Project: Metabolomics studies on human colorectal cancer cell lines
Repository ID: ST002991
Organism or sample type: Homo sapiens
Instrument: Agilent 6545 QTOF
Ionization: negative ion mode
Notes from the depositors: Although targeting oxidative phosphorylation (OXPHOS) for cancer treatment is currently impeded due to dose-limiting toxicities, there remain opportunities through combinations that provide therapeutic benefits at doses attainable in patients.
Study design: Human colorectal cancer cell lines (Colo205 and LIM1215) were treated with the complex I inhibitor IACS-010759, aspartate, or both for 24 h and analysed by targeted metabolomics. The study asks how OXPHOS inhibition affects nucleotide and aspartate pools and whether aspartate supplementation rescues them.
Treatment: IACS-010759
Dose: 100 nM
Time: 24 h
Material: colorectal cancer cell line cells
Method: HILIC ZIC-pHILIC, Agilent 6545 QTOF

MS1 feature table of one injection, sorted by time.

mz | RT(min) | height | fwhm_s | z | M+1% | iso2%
183.066 | 7.21 | 3.9e3 | 6 | - | - | -
388.197 | 7.21 | 3.8e3 | 3 | - | - | -
333.154 | 7.21 | 3.7e3 | 4 | - | - | -
267.160 | 7.21 | 3.6e3 | 74 | - | - | -
217.126 | 7.21 | 3.5e3 | 3 | - | - | -
514.674 | 7.21 | 3.4e3 | 5 | - | - | -
273.132 | 7.21 | 3.3e3 | 3 | - | - | -
251.112 | 7.21 | 3.1e3 | 3 | - | - | -
319.141 | 7.21 | 3.1e3 | 3 | - | - | -
271.077 | 7.21 | 2.4e3 | 5 | - | - | -
175.097 | 7.21 | 2.3e3 | 3 | - | - | -
327.144 | 7.21 | 2.3e3 | 4 | - | - | -
145.051 | 7.21 | 2.2e3 | 3 | - | - | -
267.089 | 7.21 | 2.1e3 | 5 | - | - | -
233.122 | 7.21 | 2.1e3 | 3 | - | - | -
129.069 | 7.22 | 5.3e3 | 5 | - | - | -
174.023 | 7.22 | 3.4e3 | 5 | - | - | -
344.206 | 7.22 | 3.0e3 | 3 | - | - | -
98.025 | 7.22 | 2.3e3 | 4 | - | - | -
299.146 | 7.22 | 2.3e3 | 7 | - | - | -
120.053 | 7.25 | 5.5e3 | 12 | - | - | -
189.035 | 7.32 | 2.3e3 | 5 | - | - | -
295.002 | 7.33 | 2.3e3 | 7 | - | - | -
352.098 | 7.39 | 6.9e3 | 20 | - | - | -
336.897 | 7.40 | 2.5e3 | 16 | - | - | -
373.082 | 7.41 | 3.2e3 | 4 | - | - | -
242.961 | 7.42 | 2.3e3 | 116 | - | - | -
163.988 | 7.42 | 2.2e3 | 73 | - | - | -
339.221 | 7.43 | 2.5e3 | 11 | - | - | -
326.035 | 7.45 | 2.8e3 | 5 | - | - | -
434.123 | 7.46 | 3.0e3 | 9 | - | - | -
247.455 | 7.47 | 3.7e3 | 10 | - | - | -
293.196 | 7.48 | 2.3e3 | 37 | - | - | -
418.098 | 7.50 | 4.8e3 | 5 | - | - | -
436.110 | 7.50 | 3.7e3 | 11 | - | - | -
373.086 | 7.51 | 3.8e3 | 7 | - | - | -
469.944 | 7.57 | 3.2e3 | 534 | - | - | -
137.035 | 7.57 | 2.5e3 | 21 | - | - | -
302.928 | 7.58 | 2.4e3 | 143 | - | - | -
344.041 | 7.60 | 4.6e3 | 33 | - | - | -
419.079 | 7.60 | 2.2e3 | 70 | - | - | -
191.099 | 7.61 | 3.4e3 | 26 | - | - | -
560.900 | 7.63 | 7.9e3 | 8 | - | - | -
344.063 | 7.63 | 2.6e3 | 28 | - | - | -
134.006 | 7.64 | 3.8e3 | 22 | - | - | -
471.966 | 7.65 | 3.1e3 | 14 | - | - | -
144.045 | 7.68 | 4.3e3 | 23 | - | - | -
98.956 | 7.68 | 2.1e3 | 42 | - | - | -
191.082 | 7.69 | 7.0e3 | 23 | - | - | -
336.898 | 7.69 | 2.7e3 | 38 | - | - | -
189.036 | 7.69 | 2.4e3 | 7 | - | - | -
133.991 | 7.70 | 8.0e3 | 20 | - | - | -
250.975 | 7.70 | 2.2e3 | 9 | - | - | -
379.932 | 7.70 | 2.2e3 | 39 | - | - | -
373.087 | 7.72 | 3.4e3 | 7 | - | - | -
189.033 | 7.72 | 3.1e3 | 37 | - | - | -
220.936 | 7.72 | 3.0e3 | 107 | - | - | -
188.052 | 7.73 | 4.2e3 | 37 | - | - | -
494.994 | 7.73 | 3.4e3 | 11 | - | - | -
326.050 | 7.73 | 2.3e3 | 20 | - | - | -
177.022 | 7.74 | 9.1e3 | 20 | - | - | -
188.035 | 7.74 | 7.7e3 | 31 | - | - | -
177.038 | 7.75 | 5.0e3 | 20 | - | - | -
594.989 | 7.75 | 2.3e3 | 22 | - | - | -
112.028 | 7.76 | 3.4e3 | 54 | - | - | -
80.965 | 7.76 | 2.4e3 | 17 | - | - | -
112.015 | 7.82 | 6.2e3 | 66 | - | - | -
281.002 | 7.84 | 3.4e3 | 14 | - | - | -
603.986 | 7.85 | 3.0e3 | 15 | - | - | -
191.017 | 7.85 | 2.4e3 | 88 | - | - | -
120.053 | 7.89 | 5.4e3 | 6 | - | - | -
247.451 | 7.90 | 3.5e3 | 6 | - | - | -
416.111 | 7.91 | 4.9e3 | 24 | - | - | -
344.041 | 7.91 | 4.5e3 | 14 | - | - | -
494.994 | 7.91 | 3.8e3 | 12 | - | - | -
168.082 | 7.92 | 4.7e3 | 20 | - | - | -
239.158 | 7.92 | 3.6e3 | 44 | - | - | -
168.066 | 7.93 | 9.1e3 | 19 | - | - | -
329.114 | 7.93 | 2.4e3 | 62 | - | - | -
433.068 | 7.93 | 2.2e3 | 112 | - | - | -
344.062 | 7.94 | 2.6e3 | 5 | - | - | -
150.056 | 7.95 | 2.2e3 | 11 | - | - | -
295.002 | 7.96 | 2.6e3 | 31 | - | - | -
251.031 | 7.96 | 2.3e3 | 9 | - | - | -
252.034 | 7.99 | 9.8e3 | 223 | - | - | -
373.083 | 8.00 | 3.9e3 | 35 | - | - | -
418.098 | 8.01 | 5.1e3 | 5 | - | - | -
344.062 | 8.01 | 2.4e3 | 6 | - | - | -
250.979 | 8.02 | 2.8e3 | 10 | - | - | -
799.135 | 8.02 | 2.2e3 | 222 | - | - | -
373.104 | 8.03 | 2.3e3 | 12 | - | - | -
281.002 | 8.04 | 3.5e3 | 9 | - | - | -
297.173 | 8.09 | 2.3e3 | 20 | - | - | -
111.018 | 8.12 | 2.1e3 | 18 | - | - | -
471.966 | 8.16 | 3.3e3 | 32 | - | - | -
394.998 | 8.17 | 4.0e3 | 35 | - | - | -
189.032 | 8.17 | 3.5e3 | 11 | - | - | -
339.221 | 8.18 | 2.9e3 | 74 | - | - | -
344.062 | 8.18 | 2.8e3 | 18 | - | - | -
342.047 | 8.20 | 2.2e3 | 18 | - | - | -
352.098 | 8.22 | 7.6e3 | 22 | - | - | -
320.895 | 8.23 | 2.3e3 | 66 | - | - | -
560.900 | 8.25 | 7.2e3 | 11 | - | - | -
311.188 | 8.25 | 5.8e3 | 93 | - | - | -
208.025 | 8.25 | 2.4e3 | 208 | - | - | -
281.003 | 8.26 | 4.4e3 | 5 | - | - | -
192.033 | 8.27 | 5.3e3 | 25 | - | - | -
544.992 | 8.28 | 2.9e3 | 6 | - | - | -
434.123 | 8.28 | 2.9e3 | 5 | - | - | -
192.050 | 8.28 | 2.7e3 | 27 | - | - | -
162.023 | 8.29 | 2.2e3 | 18 | - | - | -
693.971 | 8.30 | 2.3e3 | 350 | - | - | -
444.996 | 8.31 | 4.1e3 | 25 | - | - | -
603.987 | 8.31 | 2.8e3 | 5 | - | - | -
250.976 | 8.31 | 2.4e3 | 42 | - | - | -
347.103 | 8.34 | 3.3e3 | 200 | - | - | -
331.001 | 8.34 | 3.1e3 | 40 | - | - | -
172.098 | 8.34 | 2.5e3 | 15 | - | - | -
189.034 | 8.35 | 3.5e3 | 14 | - | - | -
373.103 | 8.35 | 2.3e3 | 18 | - | - | -
252.106 | 8.40 | 2.8e3 | 18 | - | - | -
342.046 | 8.40 | 2.2e3 | 7 | - | - | -
257.924 | 8.40 | 2.1e3 | 12 | - | - | -
252.087 | 8.41 | 4.6e3 | 25 | - | - | -
293.196 | 8.41 | 2.7e3 | 78 | - | - | -
498.978 | 8.41 | 2.2e3 | 5 | - | - | -
265.148 | 8.43 | 2.8e3 | 55 | - | - | -
372.098 | 8.43 | 2.7e3 | 172 | - | - | -
281.120 | 8.43 | 2.2e3 | 5 | - | - | -
436.087 | 8.44 | 8.8e3 | 217 | - | - | -
394.998 | 8.44 | 4.3e3 | 17 | - | - | -
81.046 | 8.44 | 2.1e3 | 11 | - | - | -
416.111 | 8.48 | 5.0e3 | 32 | - | - | -
239.158 | 8.48 | 3.3e3 | 17 | - | - | -
188.056 | 8.51 | 2.5e3 | 7 | - | - | -
320.897 | 8.51 | 2.3e3 | 11 | - | - | -
544.991 | 8.52 | 3.1e3 | 9 | - | - | -
440.872 | 8.52 | 2.1e3 | 99 | - | - | -
267.159 | 8.53 | 2.2e3 | 48 | - | - | -
344.062 | 8.54 | 3.4e3 | 4 | - | - | -
380.904 | 8.54 | 2.5e3 | 183 | - | - | -
603.986 | 8.56 | 2.4e3 | 6 | - | - | -
259.923 | 8.57 | 2.1e3 | 5 | - | - | -
281.116 | 8.58 | 3.4e3 | 10 | - | - | -
195.004 | 8.58 | 2.4e3 | 25 | - | - | -
138.019 | 8.62 | 2.5e3 | 11 | - | - | -
352.098 | 8.63 | 8.1e3 | 6 | 1 | 29 | -
120.053 | 8.63 | 5.4e3 | 8 | - | - | -
436.110 | 8.63 | 4.2e3 | 15 | - | - | -
326.051 | 8.64 | 2.4e3 | 32 | - | - | -
342.025 | 8.65 | 4.1e3 | 220 | - | - | -
373.104 | 8.65 | 2.2e3 | 41 | - | - | -
603.986 | 8.66 | 2.8e3 | 3 | - | - | -
434.099 | 8.67 | 6.6e3 | 174 | - | - | -
373.082 | 8.67 | 4.1e3 | 95 | - | - | -
594.991 | 8.67 | 2.3e3 | 9 | - | - | -
96.978 | 8.69 | 2.5e3 | 40 | - | - | -
344.062 | 8.70 | 3.3e3 | 15 | - | - | -
344.041 | 8.71 | 5.4e3 | 43 | - | - | -
416.111 | 8.72 | 4.9e3 | 6 | - | - | -
247.458 | 8.72 | 3.4e3 | 5 | - | - | -
498.977 | 8.72 | 2.1e3 | 13 | - | - | -
250.980 | 8.73 | 2.2e3 | 5 | - | - | -
400.055 | 8.74 | 2.6e3 | 24 | - | - | -
391.093 | 8.75 | 3.2e3 | 229 | - | - | -
188.062 | 8.76 | 3.5e3 | 24 | - | - | -
233.039 | 8.76 | 3.1e3 | 69 | - | - | -
200.002 | 8.79 | 2.1e3 | 24 | - | - | -
120.053 | 8.80 | 5.8e3 | 8 | - | - | -
189.036 | 8.80 | 2.7e3 | 7 | - | - | -
416.112 | 8.82 | 4.5e3 | 6 | - | - | -
245.918 | 8.82 | 2.9e3 | 66 | - | - | -
265.148 | 8.82 | 2.6e3 | 22 | - | - | -
325.204 | 8.83 | 5.5e3 | 208 | - | - | -
172.975 | 8.84 | 3.4e3 | 75 | - | - | -
250.976 | 8.84 | 2.6e3 | 12 | - | - | -
325.106 | 8.85 | 2.3e3 | 26 | - | - | -
87.008 | 8.88 | 2.3e3 | 86 | - | - | -
258.940 | 8.91 | 3.7e3 | 184 | - | - | -
419.079 | 8.92 | 2.2e3 | 38 | - | - | -
394.998 | 8.93 | 4.7e3 | 43 | - | - | -
188.057 | 8.93 | 3.1e3 | 9 | - | - | -
560.899 | 8.96 | 7.1e3 | 26 | - | - | -
437.088 | 8.96 | 2.2e3 | 181 | - | - | -
471.966 | 8.98 | 3.2e3 | 104 | - | - | -
344.062 | 9.01 | 3.2e3 | 9 | - | - | -
480.969 | 9.01 | 2.1e3 | 271 | - | - | -
120.053 | 9.03 | 5.1e3 | 11 | - | - | -
189.033 | 9.03 | 4.2e3 | 24 | - | - | -
494.995 | 9.05 | 3.5e3 | 11 | - | - | -
251.031 | 9.05 | 3.3e3 | 108 | - | - | -
311.188 | 9.06 | 6.1e3 | 35 | - | - | -
297.153 | 9.06 | 4.7e3 | 173 | - | - | -
373.088 | 9.06 | 3.7e3 | 10 | - | - | -
603.988 | 9.07 | 2.6e3 | 3 | - | - | -
329.114 | 9.07 | 2.3e3 | 49 | - | - | -
444.996 | 9.08 | 3.6e3 | 16 | - | - | -
166.070 | 9.08 | 2.5e3 | 114 | - | - | -
298.913 | 9.10 | 3.1e3 | 267 | - | - | -
379.932 | 9.10 | 2.2e3 | 56 | - | - | -
